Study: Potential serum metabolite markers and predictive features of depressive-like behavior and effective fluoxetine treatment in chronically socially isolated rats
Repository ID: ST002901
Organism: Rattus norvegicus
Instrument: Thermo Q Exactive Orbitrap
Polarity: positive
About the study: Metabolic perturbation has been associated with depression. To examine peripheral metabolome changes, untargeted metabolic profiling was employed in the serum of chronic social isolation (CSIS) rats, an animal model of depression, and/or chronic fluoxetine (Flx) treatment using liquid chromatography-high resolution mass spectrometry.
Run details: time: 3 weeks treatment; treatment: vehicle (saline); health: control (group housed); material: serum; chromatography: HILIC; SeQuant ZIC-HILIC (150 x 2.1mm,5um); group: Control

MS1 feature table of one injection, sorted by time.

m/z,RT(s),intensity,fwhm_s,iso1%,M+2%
112.0820,1176,1.5e5,16,-,-
126.0911,1176,4.0e4,46,-,-
158.1537,1176,3.2e4,527,-,-
128.0816,1176,3.1e4,165,-,-
212.1752,1176,2.4e4,13,-,-
134.0598,1176,2.3e4,85,-,-
89.0595,1176,1.9e4,43,-,-
200.2369,1176,1.8e4,30,-,-
213.9824,1176,1.8e4,36,-,-
215.0347,1179,2.0e5,23,-,-
217.0329,1179,8.1e4,20,-,-
240.1007,1179,3.8e4,76,-,-
133.0857,1179,2.2e4,135,-,-
202.1070,1179,2.0e4,145,-,-
152.0358,1179,2.0e4,66,-,-
208.1328,1179,1.9e4,69,-,-
285.0875,1182,1.7e5,13,-,-
68.0495,1182,5.9e4,20,-,-
136.0866,1186,2.8e5,16,-,-
112.0899,1186,2.2e5,16,-,-
112.0919,1186,1.4e5,13,-,-
112.0811,1186,7.5e4,20,-,-
134.0686,1186,7.0e4,16,-,-
112.0932,1186,5.4e4,16,-,-
96.0572,1186,4.6e4,30,-,-
116.0799,1186,2.3e4,297,-,-
188.1753,1189,1.2e6,17,9,-
84.0806,1189,9.8e5,26,-,-
90.0912,1189,7.5e5,926,-,-
113.0837,1189,5.1e5,20,-,-
60.0445,1189,2.6e5,30,-,-
61.0286,1189,1.9e5,73,-,-
120.0653,1189,1.9e5,152,7,-
70.0651,1189,1.7e5,329,-,-
97.0395,1189,7.1e4,890,-,-
89.0790,1189,5.5e4,587,-,-
132.0029,1189,3.2e4,43,-,-
165.1119,1189,1.9e4,115,-,-
103.1227,1192,1.8e5,17,-,-
83.0805,1192,3.5e4,33,-,-
83.0735,1192,2.6e4,33,-,-
134.0631,1192,2.4e4,30,-,-
238.0819,1192,2.4e4,135,-,-
238.1114,1195,7.0e4,593,-,-
185.0225,1195,3.8e4,17,-,-
130.1225,1195,2.3e4,290,-,-
159.1489,1199,1.8e5,17,-,-
264.9600,1199,3.3e4,72,-,-
184.0026,1199,3.0e4,56,-,-
288.9210,1199,2.3e4,95,-,-
138.0660,1199,2.3e4,330,-,-
125.9857,1205,6.8e5,36,4,-
130.1588,1205,5.5e5,29,-,-
222.0546,1205,3.1e5,26,12,-
180.0441,1205,2.4e5,29,-,-
227.0334,1205,1.9e5,30,-,-
296.9699,1205,1.8e5,23,-,-
193.9733,1205,1.5e5,59,-,-
186.0183,1205,1.5e5,53,-,-
213.0178,1205,1.2e5,30,-,-
186.0071,1205,8.0e4,30,-,-
167.0199,1205,7.4e4,26,-,-
255.9434,1205,6.9e4,23,-,-
340.9962,1205,6.6e4,26,-,-
212.0318,1205,6.5e4,26,-,-
168.0098,1205,5.8e4,40,-,-
299.9697,1205,5.5e4,26,-,-
167.0186,1205,5.3e4,36,-,-
227.0445,1205,5.0e4,49,-,-
312.9421,1205,4.5e4,49,-,-
83.0401,1205,3.8e4,53,-,-
326.9300,1205,3.2e4,26,-,-
200.0225,1205,3.0e4,23,-,-
167.0221,1205,2.9e4,23,-,-
238.1149,1205,2.8e4,415,-,-
150.0911,1205,2.5e4,326,-,-
154.0046,1205,2.5e4,43,-,-
145.0969,1205,2.3e4,102,-,-
143.0105,1205,2.3e4,39,-,-
148.0754,1205,2.2e4,53,-,-
438.9430,1205,2.2e4,26,-,-
199.0386,1205,1.9e4,20,-,-
139.0177,1209,1.5e6,36,5,-
102.0337,1209,3.4e5,26,-,-
122.5469,1209,2.9e5,30,-,-
97.9911,1209,2.1e5,36,-,-
171.0053,1209,2.1e5,29,-,-
140.0013,1209,1.7e5,40,-,-
174.1598,1209,1.1e5,20,-,-
84.9591,1209,5.9e4,29,-,-
143.9966,1209,4.0e4,43,-,-
225.0289,1209,3.8e4,56,-,-
200.0339,1209,3.8e4,30,-,-
241.0491,1209,3.0e4,43,-,-
123.0486,1209,2.9e4,29,-,-
74.0976,1209,2.9e4,30,-,-
269.9592,1209,2.8e4,16,-,-
370.9562,1209,2.8e4,46,-,-
157.1333,1209,2.7e4,20,-,-
175.0024,1209,2.5e4,33,-,-
